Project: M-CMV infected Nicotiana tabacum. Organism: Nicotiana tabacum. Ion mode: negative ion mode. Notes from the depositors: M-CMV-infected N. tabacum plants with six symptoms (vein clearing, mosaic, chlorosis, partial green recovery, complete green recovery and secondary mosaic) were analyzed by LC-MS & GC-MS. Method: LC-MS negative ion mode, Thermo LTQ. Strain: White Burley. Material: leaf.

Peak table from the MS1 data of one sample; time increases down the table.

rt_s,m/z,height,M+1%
347,197.2,1.1e3,-
348,399.7,7.4e3,-
348,679.3,6.6e3,-
348,535.4,3.7e3,-
348,799.8,3.2e3,-
348,156.1,2.3e3,-
348,623.9,2.2e3,-
348,188.2,2.0e3,-
348,170.2,1.9e3,-
348,172.4,7.2e3,-
348,732.6,5.3e3,-
348,709.8,5.2e3,-
348,603.4,5.1e3,-
348,397.3,5.1e3,-
348,601.0,4.7e3,-
348,801.8,4.0e3,-
348,841.3,3.7e3,-
348,408.4,3.0e3,-
348,538.8,3.0e3,-
348,385.4,2.9e3,-
348,769.5,2.6e3,-
348,856.5,2.3e3,-
349,819.1,5.8e3,-
349,330.1,5.7e3,-
349,367.3,5.1e3,-
349,425.5,4.7e3,-
349,800.9,4.1e3,-
349,755.3,2.2e3,-
349,842.6,8.4e3,69
349,930.6,5.0e3,-
349,315.2,3.7e3,-
349,903.7,3.1e3,-
349,658.7,8.1e3,-
349,584.4,7.8e3,-
349,225.2,2.7e3,-
349,191.2,2.6e3,-
349,827.1,2.4e3,-
350,374.7,4.7e3,-
350,768.5,3.3e3,-
350,563.7,2.9e3,-
